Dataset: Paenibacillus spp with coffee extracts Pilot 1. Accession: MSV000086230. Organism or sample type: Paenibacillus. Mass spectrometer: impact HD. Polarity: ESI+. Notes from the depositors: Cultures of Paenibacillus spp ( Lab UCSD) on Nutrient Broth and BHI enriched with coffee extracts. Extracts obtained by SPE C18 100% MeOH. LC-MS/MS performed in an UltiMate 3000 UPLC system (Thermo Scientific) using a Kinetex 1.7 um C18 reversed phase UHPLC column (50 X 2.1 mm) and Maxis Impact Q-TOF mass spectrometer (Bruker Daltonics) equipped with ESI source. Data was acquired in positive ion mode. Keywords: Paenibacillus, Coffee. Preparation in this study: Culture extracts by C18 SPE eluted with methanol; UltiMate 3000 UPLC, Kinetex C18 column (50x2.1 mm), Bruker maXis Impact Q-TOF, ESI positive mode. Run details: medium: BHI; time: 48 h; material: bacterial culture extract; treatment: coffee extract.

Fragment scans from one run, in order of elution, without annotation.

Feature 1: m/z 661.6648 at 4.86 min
104.0196 6, 110.0397 7, 116.0407 8, 120.0507 16,
130.0200 6, 147.0481 12, 167.0936 6, 183.1253 6,
195.0901 7, 203.0838 5, 227.0820 12, 235.0993 11,
244.1116 89, 245.0989 17, 268.1474 5, 269.0910 11,
278.1336 17, 296.1465 16, 341.1720 100, 342.1771 17,
351.1958 6, 363.1667 7, 367.2238 7, 380.1597 8,
380.6631 8, 391.1630 5, 395.2212 12, 397.1559 11,
471.2319 5, 485.2361 11, 485.7353 9, 526.2691 9,
573.3190 9, 623.8068 9, 624.3123 6, 632.8136 5

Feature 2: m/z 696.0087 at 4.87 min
70.0263 19, 101.0361 13, 110.0399 11, 120.0509 36,
183.1275 10, 226.0996 28, 227.0950 10, 229.1339 12,
230.0960 18, 244.1129 15, 269.0930 10, 278.1352 18,
295.1585 10, 296.1497 12, 314.1251 11, 323.1591 31,
324.1627 10, 331.1498 53, 341.1702 19, 380.1613 10,
388.1609 13, 388.6584 13, 395.2195 14, 413.1631 11,
428.2089 100, 429.2097 33, 436.6908 11, 485.2341 12,
485.7320 10, 493.2304 15, 494.2359 11, 573.3132 11,
632.8075 10, 673.3411 10, 690.3461 14, 690.8491 14

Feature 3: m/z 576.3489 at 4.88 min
70.0254 11, 84.0449 3, 86.0599 9, 110.0396 49,
111.0426 6, 116.0403 14, 120.0511 6, 129.0727 5,
136.0471 3, 138.0372 13, 178.1110 22, 179.1133 6,
183.1260 71, 184.1294 14, 206.1101 4, 211.1241 64,
212.1265 14, 217.1038 3, 223.1360 100, 224.1385 13,
229.1365 19, 235.1037 6, 250.1042 4, 251.1330 78,
252.1366 13, 266.1055 3, 324.2155 4, 326.1961 33,
327.1943 6, 330.1989 3, 433.2830 3, 439.2809 3,
440.2935 3, 461.2786 11, 462.2862 3, 576.3538 11

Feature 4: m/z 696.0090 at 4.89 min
70.0248 8, 120.0498 20, 195.0872 16, 212.1191 19,
216.0771 15, 217.0610 19, 226.0986 35, 234.0896 18,
244.1112 23, 245.1027 10, 269.0911 14, 278.1326 15,
285.0876 9, 296.1459 15, 314.1230 8, 323.1595 21,
331.1502 49, 341.1749 9, 351.1924 10, 363.1621 8,
388.1620 13, 395.2210 13, 413.1480 12, 428.2070 100,
429.2115 31, 493.2303 17, 526.2612 13, 541.7643 13,
542.2591 11, 575.2838 9, 631.8063 8, 673.3359 11,
681.8392 13, 682.3488 8, 690.3433 16, 690.8522 13

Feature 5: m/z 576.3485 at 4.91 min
70.0271 7, 86.0612 7, 110.0393 45, 112.0559 3,
116.0396 10, 120.0516 4, 127.0575 3, 129.0719 6,
138.0390 7, 155.0660 4, 166.0364 3, 171.0505 3,
178.1108 24, 179.1133 3, 183.1262 61, 184.1295 10,
206.1088 7, 211.1237 67, 212.1277 10, 217.0969 3,
223.1362 100, 224.1397 14, 229.1366 14, 235.0984 4,
250.0995 2, 251.1344 61, 252.1357 9, 266.1107 3,
278.1382 3, 326.1950 18, 327.2001 4, 433.2881 3,
461.2783 8, 462.2827 3, 573.3047 3, 576.3469 7

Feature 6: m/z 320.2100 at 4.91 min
70.0250 2, 84.0440 5, 86.0596 2, 103.0221 5,
105.0373 2, 110.0398 15, 120.0502 100, 121.0532 6,
131.0190 6, 159.0654 2, 166.0605 15, 209.1454 9

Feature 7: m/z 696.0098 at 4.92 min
70.0272 14, 115.0543 9, 120.0504 23, 183.1272 11,
195.0906 19, 212.1190 11, 216.0809 11, 217.0630 15,
226.1003 21, 229.1384 9, 234.0884 8, 269.0911 12,
278.1337 23, 285.0867 10, 296.1458 13, 314.1208 12,
323.1599 13, 331.1497 45, 332.1543 11, 341.1762 13,
367.2218 8, 377.2091 12, 388.1645 14, 395.2189 14,
397.1548 12, 413.1541 14, 428.2068 100, 429.2080 25,
485.2421 10, 493.2330 20, 493.7350 14, 542.2792 9,
632.8135 9, 640.8149 9, 682.3470 11, 690.3474 14

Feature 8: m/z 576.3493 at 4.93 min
70.0259 10, 86.0624 4, 110.0392 54, 116.0395 19,
120.0482 4, 129.0710 4, 136.0468 4, 138.0383 8,
155.0588 7, 166.0351 4, 171.0511 5, 178.1111 21,
183.1265 60, 184.1292 8, 206.1087 9, 211.1241 69,
212.1273 13, 217.0970 6, 223.1364 100, 224.1389 13,
229.1341 11, 235.1012 3, 236.1022 3, 250.1016 4,
251.1332 66, 252.1383 15, 314.1574 3, 315.1576 3,
324.2176 3, 326.1961 28, 327.1954 7, 330.1787 3,
363.1636 3, 461.2820 8, 462.2777 3, 576.3507 12

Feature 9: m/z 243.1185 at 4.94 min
70.0270 4, 98.0268 9, 98.9413 100, 103.0215 5,
110.0386 10, 111.9965 4, 115.0223 6, 116.9543 33,
117.0282 5, 120.0502 14, 124.0585 6, 132.0519 5,
134.9674 21, 148.9835 4, 154.0474 10, 165.0420 4,
170.0351 11

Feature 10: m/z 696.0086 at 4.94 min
120.0509 35, 183.1267 16, 195.0907 18, 212.1189 10,
226.0979 23, 229.1366 13, 234.0930 6, 244.1121 10,
245.1059 7, 269.0901 8, 278.1331 9, 285.0860 7,
295.1617 8, 296.1448 11, 314.1222 13, 323.1599 24,
331.1495 37, 332.1506 7, 341.1756 7, 367.2187 13,
388.1629 8, 395.2219 17, 397.1571 7, 410.1988 7,
413.1536 7, 428.2071 100, 429.2114 24, 485.2365 8,
493.7350 10, 498.2718 8, 533.7641 7, 541.7646 14,
631.8046 10, 632.3126 8, 640.8143 7, 673.3485 7

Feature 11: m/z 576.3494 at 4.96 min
70.0258 12, 86.0601 5, 110.0392 48, 116.0392 10,
120.0488 6, 126.0267 3, 129.0742 3, 136.0471 3,
138.0376 6, 155.0667 3, 166.0397 4, 167.0962 2,
178.1111 29, 183.1272 70, 184.1308 11, 206.1101 6,
211.1239 73, 212.1283 8, 217.0995 4, 223.1365 100,
224.1402 21, 229.1355 15, 230.1407 3, 234.1043 3,
235.1036 6, 244.1111 3, 251.1331 82, 252.1353 11,
279.1319 3, 314.1606 5, 324.2152 5, 326.1943 34,
327.1994 7, 461.2802 9, 462.2868 4, 576.3484 11

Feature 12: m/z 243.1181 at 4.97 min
84.0429 6, 98.9415 100, 103.0216 9, 105.0106 5,
110.0391 16, 116.9547 52, 120.0497 14, 124.0568 11,
130.0347 5, 134.9688 13, 148.9861 6, 152.9827 7,
154.0468 13, 157.9875 5, 166.0703 5, 170.0363 4

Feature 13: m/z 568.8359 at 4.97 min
70.0265 12, 84.0445 3, 86.0617 6, 110.0404 3,
120.0505 9, 127.0572 5, 129.0724 13, 136.0469 6,
177.0604 4, 183.1254 4, 195.0634 3, 211.1236 6,
213.0650 12, 215.1201 5, 217.0592 3, 226.0978 18,
227.1074 3, 228.1516 3, 229.1381 3, 230.0948 100,
231.0980 14, 243.1161 5, 244.1128 4, 251.1062 3,
263.1229 5, 305.1742 4, 325.1794 3, 339.1939 18,
340.2009 4, 357.1293 4, 440.2450 4, 453.2722 3,
454.2686 5, 468.2442 22, 469.2368 5, 474.2772 3

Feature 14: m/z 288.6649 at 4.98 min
70.0264 22, 83.0258 2, 84.0463 4, 86.0587 5,
93.0107 5, 95.0254 3, 110.0394 100, 111.0448 5,
112.0517 2, 116.0389 23, 120.0508 3, 129.0737 3,
136.0544 2, 138.0378 6, 155.0656 3, 156.0482 2,
166.0350 4, 178.1104 40, 179.1146 4, 206.1093 7,
211.1274 3, 223.1367 49, 224.1396 7, 233.1196 2,
251.1349 19, 252.1335 3

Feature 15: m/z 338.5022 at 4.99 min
70.0271 20, 84.0440 23, 93.0111 7, 104.9596 7,
110.0393 100, 111.0406 12, 116.0386 10, 120.0502 21,
129.0731 33, 130.0564 14, 136.0468 5, 138.0387 6,
139.0958 6, 147.0880 21, 148.0882 8, 155.0660 5,
168.0913 9, 181.1122 5, 182.0891 6, 184.0846 6,
197.1118 6, 209.1180 5, 217.1139 8, 226.1344 9,
231.1088 7, 233.1162 4, 240.1119 4, 244.1470 44,
245.1124 6, 248.1359 5, 249.1123 6, 266.1453 17,
274.1358 5, 292.9713 6, 296.1478 7, 313.1740 12

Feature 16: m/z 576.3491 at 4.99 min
70.0257 10, 86.0623 3, 110.0394 51, 111.0423 4,
116.0400 19, 120.0503 3, 129.0738 4, 136.0467 4,
138.0382 9, 155.0555 4, 166.0355 3, 178.1101 21,
179.1129 4, 183.1266 69, 184.1301 12, 186.1008 3,
206.1063 9, 211.1244 71, 212.1282 13, 217.0996 5,
223.1366 100, 224.1388 18, 225.1459 3, 229.1370 11,
234.0990 3, 235.1011 3, 251.1330 76, 252.1357 13,
314.1573 5, 324.2201 3, 326.1955 29, 327.1992 6,
363.1640 5, 461.2800 9, 462.2856 4, 576.3484 14

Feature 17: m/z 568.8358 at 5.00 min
70.0255 17, 86.0618 8, 110.0397 10, 115.0546 6,
116.0394 4, 120.0504 9, 127.0571 4, 129.0733 10,
133.0318 7, 136.0447 4, 147.0508 4, 156.0504 4,
169.1080 5, 171.0526 6, 183.1270 6, 197.1066 4,
198.1045 4, 211.1230 4, 213.0674 12, 215.1178 6,
217.1143 4, 226.1012 22, 227.0958 8, 230.0950 100,
231.0989 5, 297.1944 5, 329.1692 5, 339.1947 13,
340.1960 5, 371.1538 4, 381.1758 4, 418.2605 4,
450.2291 7, 468.2385 27, 469.2388 10, 567.3171 4

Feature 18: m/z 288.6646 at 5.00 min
70.0264 22, 83.0232 4, 86.0608 9, 93.0094 3,
95.0257 5, 95.0533 2, 110.0388 100, 111.0416 8,
116.0392 45, 120.0506 4, 138.0390 8, 155.0644 3,
175.0939 3, 178.1105 56, 179.1148 6, 180.1144 2,
183.1256 4, 206.1093 8, 223.1362 68, 224.1413 8,
234.1051 2, 251.1328 25, 252.1311 2

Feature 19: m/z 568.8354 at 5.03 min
70.0254 9, 72.0417 6, 84.0086 4, 84.0432 4,
86.0599 7, 116.0395 3, 120.0499 11, 129.0733 13,
133.0316 6, 155.0557 4, 183.1274 5, 197.1053 6,
198.1038 5, 211.1262 4, 213.0652 9, 214.9487 4,
224.0921 3, 226.0989 25, 227.0991 5, 229.1337 5,
230.0949 100, 231.1024 10, 243.1232 5, 245.1124 4,
270.1253 5, 277.1222 4, 325.1743 5, 326.1551 3,
329.1646 3, 339.1955 11, 340.1876 4, 371.1481 4,
411.2128 4, 440.2465 5, 468.2380 20, 469.2408 5

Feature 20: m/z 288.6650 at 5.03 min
70.0259 14, 71.0303 3, 86.0611 10, 93.0100 3,
95.0258 3, 107.0282 2, 110.0391 100, 111.0429 8,
116.0402 31, 120.0501 5, 129.0727 3, 138.0404 5,
155.0638 4, 169.0791 3, 178.1102 38, 179.1150 4,
181.0836 4, 183.1254 4, 206.1089 8, 223.1359 48,
224.1378 3, 234.1068 3, 251.1339 24, 252.1300 2

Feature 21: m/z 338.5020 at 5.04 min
70.0261 34, 84.0446 29, 86.0602 5, 93.0097 5,
101.0759 5, 102.0215 5, 104.9605 7, 110.0391 100,
111.0424 8, 120.0506 31, 125.0408 5, 129.0732 36,
130.0575 26, 136.0465 8, 139.0966 4, 147.0861 35,
155.0656 8, 167.0937 5, 181.1118 6, 209.1125 7,
217.1107 17, 226.1041 6, 226.1353 8, 231.1010 8,
233.1207 7, 240.1022 8, 244.1483 56, 245.1528 11,
248.1374 5, 266.1447 13, 274.1378 5, 274.9608 7,
276.1219 4, 292.9754 5, 313.1623 6, 336.0996 5

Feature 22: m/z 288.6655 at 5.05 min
70.0266 15, 83.0235 3, 84.0460 2, 86.0595 8,
93.0094 4, 95.0252 3, 110.0393 100, 111.0428 11,
116.0394 34, 120.0490 4, 138.0381 8, 148.9822 2,
166.0356 2, 174.9913 3, 175.0974 3, 178.1106 47,
179.1139 7, 183.1268 3, 206.1095 8, 223.1362 51,
224.1378 7, 251.1355 23, 252.1345 2

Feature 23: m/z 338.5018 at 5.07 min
70.0259 19, 84.0445 21, 86.0613 6, 104.0196 7,
104.9594 5, 110.0390 100, 111.0424 6, 112.0453 4,
120.0496 21, 129.0731 31, 130.0584 10, 136.0480 4,
147.0872 27, 148.0882 4, 153.0741 7, 155.0685 4,
156.0552 5, 167.0690 5, 172.0892 6, 179.0957 5,
217.1150 16, 221.1184 5, 226.1087 7, 226.1356 6,
227.1158 5, 240.1111 11, 244.1482 28, 248.1351 10,
249.1180 6, 256.9484 5, 266.1503 14, 274.1399 5,
292.9740 9, 296.1474 4, 313.1715 7, 323.1572 4

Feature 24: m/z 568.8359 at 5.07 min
70.0266 16, 72.0419 9, 86.0244 8, 86.0609 8,
110.0389 5, 116.0394 7, 120.0504 11, 123.0106 8,
129.0735 12, 133.0254 5, 155.0540 6, 171.0515 6,
183.1217 10, 186.1002 5, 187.0843 4, 195.0663 7,
198.1003 7, 211.1262 5, 213.0665 27, 215.1188 6,
226.0990 32, 229.1333 13, 230.0951 100, 231.0980 14,
243.1206 5, 244.1128 5, 339.1912 18, 340.1873 5,
399.2097 4, 440.2398 7, 468.2417 35, 469.2463 8,
538.3677 6, 566.3328 9, 566.4210 5, 567.3307 6

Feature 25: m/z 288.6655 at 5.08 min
70.0264 17, 83.0235 4, 86.0601 6, 93.0095 4,
95.0252 3, 110.0393 100, 111.0418 6, 116.0397 33,
120.0508 2, 138.0392 5, 178.1109 38, 179.1125 5,
183.1232 2, 206.1079 8, 223.1371 57, 224.1382 6,
233.1211 3, 234.1108 3, 251.1336 25, 252.1351 2

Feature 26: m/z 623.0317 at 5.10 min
125.9617 5, 245.9207 3, 247.9148 3, 248.9637 3,
269.9218 5, 274.9174 3, 287.9344 6, 289.9289 8,
290.9126 7, 291.9260 5, 292.9111 3, 309.9390 4,
311.9355 5, 329.9465 5, 331.9420 16, 333.9391 5,
349.9539 3, 351.9509 11, 353.9458 6, 373.9564 6,
391.9657 4, 393.9631 25, 395.9594 4, 413.9706 16,
415.9653 15, 455.9816 23, 457.9784 7, 475.9886 25,
477.9850 41, 478.9810 3, 540.0031 100, 541.0060 9,
558.0145 33, 559.0153 4, 623.0319 79

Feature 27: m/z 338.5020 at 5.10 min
70.0264 17, 84.0449 22, 93.0110 7, 104.9587 5,
110.0393 100, 110.0649 5, 116.0411 5, 120.0505 29,
129.0730 22, 130.0575 13, 136.0471 7, 139.0949 8,
147.0870 24, 148.9845 6, 151.0450 6, 155.0668 7,
167.0912 8, 168.0858 9, 181.1090 7, 182.0861 7,
184.0868 7, 195.0931 5, 209.1105 6, 217.1152 11,
226.1358 10, 240.1118 6, 244.1484 45, 245.1119 5,
248.1353 7, 248.9156 5, 254.1324 5, 266.1457 8,
296.1444 7, 299.1485 6, 313.1720 6, 336.1777 5

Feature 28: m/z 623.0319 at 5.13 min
125.9621 5, 247.9160 3, 267.9254 3, 269.9222 5,
274.9167 3, 287.9344 5, 289.9285 8, 290.9131 5,
291.9257 5, 309.9413 3, 311.9354 5, 329.9469 4,
331.9432 12, 333.9373 4, 349.9542 3, 351.9499 10,
352.9356 4, 353.9437 5, 371.9591 3, 373.9548 5,
391.9674 3, 393.9633 25, 395.9582 5, 411.9731 3,
413.9694 14, 415.9652 14, 455.9818 21, 457.9785 6,
475.9897 26, 477.9851 39, 478.9846 3, 540.0035 100,
541.0049 10, 558.0150 32, 559.0145 4, 623.0314 77

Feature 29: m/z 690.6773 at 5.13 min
120.0498 26, 195.0892 17, 212.1186 15, 216.0801 7,
217.0637 21, 226.0998 21, 229.1348 22, 235.1033 11,
251.1352 8, 269.0914 17, 278.1349 18, 295.1606 11,
296.1455 18, 323.1579 31, 331.1501 50, 341.1703 9,
363.1651 10, 367.2280 8, 377.2105 10, 380.1596 19,
380.6641 9, 395.2220 18, 397.1581 23, 428.2074 100,
429.2084 22, 471.7359 7, 485.2352 19, 526.2670 13,
533.7634 11, 623.8140 15, 632.8191 10, 673.3437 25,
674.3469 13, 682.3508 11, 683.3520 10, 687.4084 10

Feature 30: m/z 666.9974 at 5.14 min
70.0273 7, 116.0405 10, 120.0486 15, 123.0107 7,
129.0740 7, 147.0495 18, 183.1246 7, 195.0694 7,
195.0908 8, 209.0679 6, 212.1203 13, 215.1124 9,
229.1350 17, 244.1098 74, 245.1076 11, 278.1347 8,
296.1480 7, 341.1707 100, 342.1747 22, 343.1857 9,
363.1672 11, 367.2197 7, 377.2066 7, 388.1608 14,
389.1567 7, 391.1620 9, 440.2421 12, 485.2234 7,
493.2314 13, 493.7398 8, 532.7887 7, 542.2549 10,
587.2904 7, 628.3068 7, 640.8123 9, 664.3082 8
